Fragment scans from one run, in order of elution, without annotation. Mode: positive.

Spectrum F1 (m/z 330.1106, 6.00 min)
(71.0656, 33)
(141.9822, 67)
(150.0660, 33)
(152.0677, 100)
(186.0567, 33)
(198.0710, 33)

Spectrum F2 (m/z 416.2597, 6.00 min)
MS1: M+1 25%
(103.0332, 33)
(111.0380, 33)
(128.9475, 33)
(129.0544, 67)
(141.1028, 33)
(169.0942, 33)
(183.1527, 33)
(247.9494, 33)
(258.1398, 33)
(258.1511, 33)
(270.1867, 33)
(310.0161, 33)
(399.2255, 100)
(399.2479, 33)

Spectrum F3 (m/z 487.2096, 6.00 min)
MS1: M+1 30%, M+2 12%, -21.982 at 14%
(86.0622, 33)
(87.0374, 33)
(87.0427, 67)
(104.0670, 100)
(104.0771, 100)
(138.0564, 100)
(144.9225, 33)
(168.0579, 33)
(168.0724, 67)
(186.0701, 100)
(204.0806, 100)
(222.0824, 33)
(222.1013, 67)
(329.1971, 33)
(366.1442, 33)

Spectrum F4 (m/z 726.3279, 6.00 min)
(305.0678, 50)
(383.2333, 50)
(532.1995, 50)
(532.2319, 100)

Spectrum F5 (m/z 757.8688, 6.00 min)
(164.0399, 20)
(757.8688, 100)

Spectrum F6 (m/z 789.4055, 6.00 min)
(406.0972, 9)
(406.1425, 18)
(700.3347, 9)
(789.4091, 100)

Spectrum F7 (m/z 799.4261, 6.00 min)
(180.0056, 20)
(542.3062, 20)
(611.3054, 20)
(641.3721, 40)
(710.3477, 20)
(710.3926, 20)
(755.2213, 20)
(799.4257, 100)

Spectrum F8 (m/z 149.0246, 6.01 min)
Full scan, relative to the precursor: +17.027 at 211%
(41.0372, 100)
(62.9863, 100)

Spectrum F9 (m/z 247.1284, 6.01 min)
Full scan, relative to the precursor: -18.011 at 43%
(73.0661, 33)
(86.0961, 100)
(88.0353, 33)
(98.9816, 33)
(110.0201, 33)
(116.0706, 33)
(124.0859, 67)
(136.0544, 100)
(141.0995, 33)
(155.1119, 33)
(189.1150, 33)

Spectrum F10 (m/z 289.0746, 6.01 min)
(44.0495, 25)
(119.9955, 25)
(120.0048, 25)
(154.0514, 25)
(164.0255, 100)

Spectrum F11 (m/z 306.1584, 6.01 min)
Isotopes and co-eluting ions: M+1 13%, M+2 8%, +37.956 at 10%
(70.0599, 33)
(70.0646, 67)
(120.0063, 33)
(164.0255, 33)
(164.9230, 33)
(165.0367, 33)
(175.1261, 100)

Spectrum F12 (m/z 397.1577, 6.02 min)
(72.0427, 7)
(97.0229, 7)
(100.0779, 100)
(110.0673, 20)
(136.0511, 7)
(136.0626, 20)
(146.0123, 7)
(156.0690, 14)
(156.0883, 7)
(170.0825, 7)
(170.0971, 20)
(182.0552, 7)
(184.0039, 7)
(210.0110, 14)
(219.0856, 14)
(242.0723, 7)
(250.0960, 14)
(265.0765, 7)
(265.1131, 14)
(269.1069, 7)
(305.0729, 7)
(307.1060, 7)

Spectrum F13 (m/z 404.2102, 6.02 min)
(74.0568, 33)
(143.0795, 100)
(210.0172, 33)
(244.1363, 33)

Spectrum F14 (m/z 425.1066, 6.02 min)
(40.9598, 100)
(164.9266, 100)
(254.9641, 100)
(305.9596, 50)

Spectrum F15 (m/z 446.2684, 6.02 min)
(62.9818, 6)
(120.0032, 12)
(164.0255, 100)
(225.1716, 12)
(238.9972, 6)
(261.0288, 6)
(305.0729, 29)
(312.2024, 6)
(327.0845, 34)
(333.1995, 12)
(358.0237, 6)
(375.2238, 6)
(402.0919, 6)
(402.2497, 6)
(428.2763, 6)
(429.2423, 12)
(446.2706, 65)

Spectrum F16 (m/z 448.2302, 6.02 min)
(104.0513, 33)
(165.0295, 33)
(166.0329, 33)
(166.0891, 33)
(184.0763, 33)
(210.0253, 67)
(211.1122, 67)
(228.1355, 33)
(283.1229, 33)
(329.0724, 33)
(448.2260, 100)
(448.2350, 100)

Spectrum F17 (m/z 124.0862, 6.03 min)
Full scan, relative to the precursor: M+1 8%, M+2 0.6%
(42.0370, 67)
(56.0478, 67)
(68.0422, 33)
(81.0481, 33)
(82.0557, 33)
(83.0605, 67)
(109.0597, 33)
(124.0890, 100)

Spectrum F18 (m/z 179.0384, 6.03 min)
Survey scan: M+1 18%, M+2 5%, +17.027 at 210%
(84.0779, 100)

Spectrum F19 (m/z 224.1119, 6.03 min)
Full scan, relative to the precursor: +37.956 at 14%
(59.0613, 100)
(72.0809, 33)
(74.0580, 67)
(86.0544, 33)
(86.0648, 33)
(160.0883, 33)

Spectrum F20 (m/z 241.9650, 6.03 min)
(58.0666, 100)
(59.0624, 16)
(70.0635, 32)
(72.0773, 16)
(84.0792, 48)
(85.0808, 32)
(99.0963, 16)
(110.0673, 16)
(128.1048, 16)
(129.0976, 16)
(129.1088, 48)
(139.0821, 32)
(144.0931, 16)
(145.0985, 16)
(196.0964, 16)
(197.0954, 63)

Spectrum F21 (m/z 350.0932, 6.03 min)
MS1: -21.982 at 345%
(218.0572, 100)

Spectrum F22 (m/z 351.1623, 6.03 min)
(112.0725, 25)
(128.0683, 50)
(146.0208, 100)
(164.0309, 75)
(209.0936, 50)
(210.0151, 75)
(231.1423, 50)
(280.1280, 100)
(351.1572, 50)

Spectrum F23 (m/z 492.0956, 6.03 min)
(104.0542, 25)
(146.0106, 25)
(164.0237, 25)
(164.0381, 50)
(201.1125, 25)
(210.0151, 75)
(210.0294, 25)
(305.0680, 25)
(327.0718, 50)
(327.0947, 100)
(351.0413, 50)
(351.0624, 50)
(474.2439, 25)
(492.1028, 25)

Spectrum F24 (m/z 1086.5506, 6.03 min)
(1024.6749, 100)

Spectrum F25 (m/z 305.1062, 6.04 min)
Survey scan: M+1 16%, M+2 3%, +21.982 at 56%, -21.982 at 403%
(62.9740, 10)
(120.0017, 51)
(164.0309, 100)
(174.0065, 31)
(174.0250, 10)
(175.0052, 20)
(176.0682, 70)
(192.0247, 10)
(260.0829, 20)
(260.0965, 20)
(269.0953, 20)
(288.0789, 10)

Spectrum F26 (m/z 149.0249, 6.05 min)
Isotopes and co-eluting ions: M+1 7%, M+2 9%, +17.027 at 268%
(45.0295, 33)
(60.0808, 33)
(65.0392, 67)
(87.0493, 100)

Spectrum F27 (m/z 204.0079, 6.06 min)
(43.0213, 7)
(56.0551, 7)
(57.0326, 7)
(60.0786, 14)
(84.0406, 7)
(84.0470, 7)
(85.0303, 100)
(97.0700, 7)
(98.0541, 7)
(99.1019, 7)
(117.9921, 7)
(118.9910, 14)
(119.0017, 7)
(141.9890, 7)
(144.0915, 7)

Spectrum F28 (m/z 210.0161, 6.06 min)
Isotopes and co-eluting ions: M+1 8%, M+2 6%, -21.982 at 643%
(40.9607, 25)
(59.0645, 25)
(69.0696, 25)
(72.0785, 75)
(84.0754, 25)
(96.0785, 75)
(112.1097, 25)
(118.9925, 100)
(146.0107, 25)
(146.0174, 50)
(152.0505, 25)

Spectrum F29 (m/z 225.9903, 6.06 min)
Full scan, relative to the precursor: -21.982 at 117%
(109.0730, 100)
(124.0061, 100)

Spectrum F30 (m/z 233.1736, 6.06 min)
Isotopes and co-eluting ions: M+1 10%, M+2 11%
(60.0438, 33)
(67.0536, 33)
(72.0797, 33)
(84.0767, 100)
(86.0961, 33)
(160.0706, 33)
(161.0856, 100)
(161.0945, 33)
(162.0769, 67)
(162.0966, 67)
(233.1763, 100)

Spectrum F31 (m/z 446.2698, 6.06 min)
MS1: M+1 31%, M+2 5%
(112.0844, 6)
(157.1118, 11)
(164.0238, 66)
(177.0823, 6)
(211.1469, 6)
(225.1653, 11)
(253.1588, 6)
(253.1722, 6)
(298.1786, 6)
(305.0729, 22)
(327.0973, 17)
(340.1923, 6)
(346.1039, 6)
(357.2239, 6)
(358.1967, 6)
(375.2158, 17)
(375.2402, 22)
(429.2483, 28)
(429.2657, 6)
(446.2737, 100)

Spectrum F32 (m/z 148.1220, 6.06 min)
(43.0203, 75)
(44.0224, 25)
(45.0238, 75)
(45.0295, 75)
(45.0351, 100)
(46.0374, 50)
(47.0353, 25)
(60.0819, 75)
(74.0048, 75)
(85.0510, 50)
(87.0467, 25)
(88.0182, 25)
(88.0485, 75)
(89.0456, 50)
(89.0562, 50)
(101.9904, 25)
(103.0518, 25)

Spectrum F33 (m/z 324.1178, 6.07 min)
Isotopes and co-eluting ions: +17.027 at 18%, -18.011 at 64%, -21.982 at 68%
(104.1015, 100)
(265.0331, 100)

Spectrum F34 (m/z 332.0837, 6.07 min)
(62.9796, 33)
(128.9524, 67)
(164.0292, 33)
(191.0407, 100)

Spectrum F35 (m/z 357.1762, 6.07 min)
(136.0725, 50)
(136.0840, 100)
(136.0971, 50)
(192.0637, 50)
(208.0911, 50)
(208.1134, 100)
(225.1210, 50)
(225.1400, 100)

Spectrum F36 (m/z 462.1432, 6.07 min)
(120.0664, 50)
(179.9926, 50)
(180.0114, 50)
(341.0067, 50)
(341.0300, 100)
(343.0493, 50)

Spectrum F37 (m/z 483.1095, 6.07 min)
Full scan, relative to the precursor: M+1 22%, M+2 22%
(483.1137, 100)
(483.1322, 100)
(483.1816, 50)

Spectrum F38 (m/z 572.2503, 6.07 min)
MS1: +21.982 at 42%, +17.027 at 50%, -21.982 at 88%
(385.0513, 50)
(446.0896, 50)
(452.2186, 100)
(453.1873, 100)
(471.1826, 50)
(510.2349, 50)
(510.2571, 100)
(528.2103, 50)
(554.2142, 50)
(570.4990, 50)

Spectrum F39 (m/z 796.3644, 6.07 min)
(736.0785, 100)
(793.9091, 100)

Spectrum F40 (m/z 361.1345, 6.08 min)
(116.0540, 33)
(129.1056, 67)
(229.0746, 33)
(257.0889, 33)
(258.0700, 33)
(315.1317, 100)
(315.1542, 67)
(316.1228, 33)
(344.1199, 33)

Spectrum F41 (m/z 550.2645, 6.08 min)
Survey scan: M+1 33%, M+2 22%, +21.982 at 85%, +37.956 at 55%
(86.0948, 20)
(126.0503, 40)
(146.0123, 20)
(200.1333, 40)
(200.1512, 40)
(204.0707, 20)
(204.0928, 20)
(221.1015, 20)
(228.1419, 100)
(281.0414, 20)
(290.1459, 20)
(295.1049, 20)
(327.0846, 20)
(347.1844, 40)
(347.1949, 20)
(468.0765, 20)
(468.1586, 20)
(492.1279, 20)

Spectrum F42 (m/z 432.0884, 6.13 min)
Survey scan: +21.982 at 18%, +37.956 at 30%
(45.0332, 3)
(60.0492, 3)
(87.0453, 3)
(89.0535, 6)
(89.0627, 12)
(120.0032, 9)
(120.0078, 6)
(133.0876, 15)
(150.0109, 19)
(164.0345, 100)
(177.1214, 3)
(211.0120, 3)
(247.0165, 3)
(291.0488, 23)
(305.0580, 6)
(305.0776, 3)
(313.0619, 3)
(313.0743, 3)
(327.0665, 3)
(327.0995, 6)
(328.1831, 3)

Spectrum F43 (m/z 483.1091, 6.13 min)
(70.0587, 100)
(89.0561, 100)
(158.0165, 100)
(164.0345, 100)
(284.1759, 100)
(304.1677, 100)
(340.0443, 100)

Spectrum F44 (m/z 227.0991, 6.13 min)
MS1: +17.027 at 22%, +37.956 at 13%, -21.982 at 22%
(56.9614, 25)
(83.0579, 25)
(84.0740, 25)
(93.0436, 25)
(110.0717, 100)

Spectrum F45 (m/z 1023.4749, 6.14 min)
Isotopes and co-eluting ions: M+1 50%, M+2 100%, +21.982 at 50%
(963.0727, 5)
(963.5612, 5)
(992.5078, 5)
(993.5573, 5)
(993.5928, 5)
(1023.4781, 100)

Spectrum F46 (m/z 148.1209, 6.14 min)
(43.0231, 50)
(45.0210, 25)
(45.0276, 75)
(45.0398, 50)
(46.0393, 25)
(47.0401, 25)
(58.0633, 25)
(60.0819, 25)
(61.0837, 25)
(74.0096, 75)
(84.0534, 25)
(85.0419, 25)
(85.0510, 25)
(89.0508, 100)

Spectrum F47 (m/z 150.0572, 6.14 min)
(62.9807, 100)

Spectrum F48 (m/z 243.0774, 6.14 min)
(84.0444, 50)
(86.0896, 50)
(122.0686, 100)
(123.0783, 50)

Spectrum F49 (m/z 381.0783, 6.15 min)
(164.0255, 50)
(168.0069, 100)
(182.0191, 100)
(212.0851, 50)
(212.1076, 100)
(232.9746, 50)
(381.0742, 50)

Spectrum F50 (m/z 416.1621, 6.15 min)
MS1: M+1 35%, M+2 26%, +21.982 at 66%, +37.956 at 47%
(101.0601, 20)
(120.0109, 20)
(129.0577, 40)
(195.0803, 20)
(213.0849, 60)
(226.0580, 40)
(226.0770, 40)
(244.0659, 20)
(301.1096, 20)
(345.1214, 40)
(416.1579, 100)

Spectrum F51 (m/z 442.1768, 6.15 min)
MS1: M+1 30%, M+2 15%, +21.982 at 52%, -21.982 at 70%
(194.0278, 50)
(195.0725, 25)
(239.0928, 75)
(239.1102, 50)
(323.0636, 25)
(345.1214, 100)

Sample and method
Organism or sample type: Homo sapiens
Instrument: ABI Sciex 6600 TripleTOF
Study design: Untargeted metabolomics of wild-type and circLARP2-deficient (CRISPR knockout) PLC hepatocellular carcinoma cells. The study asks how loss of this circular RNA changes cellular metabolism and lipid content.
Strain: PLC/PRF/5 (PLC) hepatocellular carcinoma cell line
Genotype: wild type
Material: Cultured cells
Sample: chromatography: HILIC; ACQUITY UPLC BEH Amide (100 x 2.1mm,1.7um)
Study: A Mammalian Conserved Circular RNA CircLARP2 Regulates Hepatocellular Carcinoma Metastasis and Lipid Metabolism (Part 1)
